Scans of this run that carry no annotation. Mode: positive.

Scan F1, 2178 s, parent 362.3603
HIGH (over 40%) | 344.132	345.238
MID (10 to 40%) | 135.107	231.123	233.075	260.128	275.262	280.997	289.098	302.276	303.197	305.240	306.270	307.229	318.102	319.179	320.125	326.358	327.183	334.304	345.888
LOW (up to 10%) | 157.170	163.043	166.932	278.230	288.339	301.044	304.086

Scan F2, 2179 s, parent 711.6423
HIGH (over 40%) | 613.654	627.294	653.548	693.491	694.489
MID (10 to 40%) | 339.233	341.340	351.189	367.044	435.393	507.451	519.530	532.959	538.446	543.425	588.314	625.248	626.509	644.548	649.418	650.630	651.557	654.681	666.892	669.161	670.531	675.406	681.731

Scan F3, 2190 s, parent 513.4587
HIGH (over 40%) | 458.385	513.461
MID (10 to 40%) | 402.209	455.215	495.251
LOW (up to 10%) | 267.197	379.401	393.286	427.240	428.129	429.072	441.385	453.335	454.120	456.223	457.300	459.349	468.490	469.780	477.442	496.290	497.295

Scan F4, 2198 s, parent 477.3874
HIGH (over 40%) | 459.543
MID (10 to 40%) | 419.311	441.523	458.891	460.456
LOW (up to 10%) | 165.124	300.372	355.330	365.370	389.220	392.107	393.022	401.238	405.395	417.388	418.409	420.109	421.311	431.483	433.272	449.381	461.439	469.102

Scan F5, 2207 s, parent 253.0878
HIGH (over 40%) | 195.045	210.943	235.278
MID (10 to 40%) | 59.022	193.085
LOW (up to 10%) | 95.082	109.111	111.069	122.959	125.101	137.061	138.134	141.163	147.105	151.133	165.131	169.036	175.204	178.188	179.142	194.042	197.195	207.193	209.157	234.038

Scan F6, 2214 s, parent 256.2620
HIGH (over 40%) | 238.151	239.208
MID (10 to 40%) | 88.102	102.092	149.104	168.098	196.184	197.011	214.150	220.106	221.209
LOW (up to 10%) | 74.107	114.063	116.152	123.038	129.103	130.083	140.087	156.135	184.186	187.136	195.129	197.989	212.182	213.195	228.213	237.294	241.922

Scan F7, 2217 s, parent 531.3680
HIGH (over 40%) | 513.548
MID (10 to 40%) | 419.230	443.488	446.052	471.356	473.259	475.510	485.531	487.402	488.451	495.312	496.328	512.736	514.539
LOW (up to 10%) | 295.056	319.196	365.365	390.047	395.342	401.416	415.271	431.856	447.042	457.420	476.843	489.770	515.502	522.544

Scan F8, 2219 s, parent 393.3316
HIGH (over 40%) | 375.330
MID (10 to 40%) | 333.275	335.319	357.370	376.318
LOW (up to 10%) | 97.112	109.068	123.058	137.055	138.951	150.025	150.995	179.073	183.159	221.158	253.285	261.262	269.152	275.312	279.320	281.120	305.291	323.374	336.285	337.253	347.304	349.420	351.159

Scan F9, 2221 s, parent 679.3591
HIGH (over 40%) | 660.621	661.630	662.530
MID (10 to 40%) | 477.221	515.228	533.514	547.544	577.458	594.079	595.557	618.555	619.582	621.405	623.449	635.249	637.347	643.409
LOW (up to 10%) | 409.270	422.759	450.381	481.154	493.440	496.427	505.362	578.851	594.844	601.444	642.309

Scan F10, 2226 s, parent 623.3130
HIGH (over 40%) | 433.260	434.219
MID (10 to 40%) | 378.139	435.214	510.270	566.363
LOW (up to 10%) | 223.085	239.122	279.131	280.149	295.170	296.156	321.096	351.240	352.232	377.145	453.236	454.222	509.292	511.265	567.373

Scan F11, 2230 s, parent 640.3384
HIGH (over 40%) | 623.359
MID (10 to 40%) | 622.463
LOW (up to 10%) | 582.371	583.310	584.316

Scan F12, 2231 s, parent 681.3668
HIGH (over 40%) | 621.417	622.400
MID (10 to 40%) | 663.337
LOW (up to 10%) | 184.118	500.517	501.605	505.377	518.672	561.507	596.081	620.610	623.719	625.018	627.033	636.659	639.358	645.495	664.579	673.057

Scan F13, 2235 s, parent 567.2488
HIGH (over 40%) | 511.189	567.252
MID (10 to 40%) | 377.089	378.093	455.127	510.187
LOW (up to 10%) | 147.885	159.081	160.084	193.037	215.142	216.146	217.148	223.051	224.055	225.056	271.204	272.207	273.212	279.114	280.117	281.119	335.175	336.179	337.180	379.095	454.125	503.273

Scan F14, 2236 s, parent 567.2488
HIGH (over 40%) | 510.272	511.206
LOW (up to 10%) | 271.138	272.176	273.165	279.071	280.085	335.159	336.157	337.152	455.139	509.212

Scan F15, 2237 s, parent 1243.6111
HIGH (over 40%) | 621.398	622.406	623.383

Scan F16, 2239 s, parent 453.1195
HIGH (over 40%) | 397.113
MID (10 to 40%) | 223.047
LOW (up to 10%) | 241.079	279.154

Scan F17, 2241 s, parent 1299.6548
HIGH (over 40%) | 1177.041	1238.790	1243.587	1277.503	1282.274
MID (10 to 40%) | 641.012	678.593	679.626	823.624	839.795	947.901	1121.546	1131.522	1214.488	1232.565	1254.053	1281.071
LOW (up to 10%) | 1044.692	1167.588	1263.337

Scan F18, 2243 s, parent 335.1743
HIGH (over 40%) | 243.165	279.112
MID (10 to 40%) | 223.032	271.207	277.138
LOW (up to 10%) | 205.029	213.128	215.121	281.118	283.141	317.254

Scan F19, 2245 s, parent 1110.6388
HIGH (over 40%) | 490.418	643.464	772.581	826.423	827.443	965.604	1012.808	1049.604	1066.644	1092.525	1093.255
MID (10 to 40%) | 434.432	514.462	621.420	715.854	771.476	831.492	894.704	914.816	979.704	980.968	1002.996	1025.086	1025.806	1036.877	1067.975	1074.554	1088.885

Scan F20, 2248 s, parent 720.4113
HIGH (over 40%) | 621.362
LOW (up to 10%) | 184.081	364.200	605.642	702.662

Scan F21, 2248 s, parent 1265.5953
HIGH (over 40%) | 643.289	644.294	645.295
LOW (up to 10%) | 291.074

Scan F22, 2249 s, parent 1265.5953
HIGH (over 40%) | 643.390	644.353	645.337

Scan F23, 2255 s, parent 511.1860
HIGH (over 40%) | 454.125	511.189
MID (10 to 40%) | 223.051	224.055	280.117	455.127
LOW (up to 10%) | 225.057	241.062	242.065	279.114	281.119	297.124	298.128	397.057	398.062	399.064	453.121

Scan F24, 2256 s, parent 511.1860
HIGH (over 40%) | 454.156	455.117
MID (10 to 40%) | 223.009	223.991	453.192
LOW (up to 10%) | 279.078	280.079	398.075

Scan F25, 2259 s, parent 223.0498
HIGH (over 40%) | 159.075	205.043
MID (10 to 40%) | 142.998	177.163	183.090	207.155
LOW (up to 10%) | 135.141	141.072	149.092	157.164	163.126	181.132	182.063	187.052	195.148

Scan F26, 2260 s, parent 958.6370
HIGH (over 40%) | 509.182	621.307
MID (10 to 40%) | 223.051	271.204	279.113	335.174	453.122	565.246
LOW (up to 10%) | 215.141	241.195	338.342	423.227	433.151	559.068

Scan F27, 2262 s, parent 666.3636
HIGH (over 40%) | 509.183	621.307
MID (10 to 40%) | 453.120	565.245
LOW (up to 10%) | 223.051	271.205	279.113	335.176	433.152

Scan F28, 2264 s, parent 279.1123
HIGH (over 40%) | 205.019	223.033
MID (10 to 40%) | 215.105	261.183
LOW (up to 10%) | 148.930	159.166	167.062	187.056	192.982	197.159	219.174	221.178	225.123	237.166	243.194	262.264

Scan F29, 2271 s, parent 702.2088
HIGH (over 40%) | 371.124	429.121	445.141	667.110
MID (10 to 40%) | 223.019	297.121	355.061	644.228	684.796	685.601
LOW (up to 10%) | 207.045	281.041	315.096	341.017	364.343	444.233	484.366	503.383	519.258	620.223	631.044	641.404	642.549	645.111	651.206	665.640	667.744	683.624

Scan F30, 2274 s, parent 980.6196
HIGH (over 40%) | 643.431	895.794
MID (10 to 40%) | 273.189	641.060	698.366	782.604	786.849	801.846	841.256	865.598	870.584	889.723	893.665	902.844	929.301	949.524	953.745	963.438
LOW (up to 10%) | 577.671	692.608	840.089	850.663	858.506	917.579	919.202	920.571	922.631	938.633

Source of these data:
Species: Homo sapiens
Instrument: LTQ Orbitrap Velos
Study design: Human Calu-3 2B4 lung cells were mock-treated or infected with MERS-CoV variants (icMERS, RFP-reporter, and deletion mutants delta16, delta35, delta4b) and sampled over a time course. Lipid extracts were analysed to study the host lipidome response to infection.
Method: lipidomics, positive mode
Time: 7 hours
Treatment: mock infection
Material: Calu-3 2B4 cells
Data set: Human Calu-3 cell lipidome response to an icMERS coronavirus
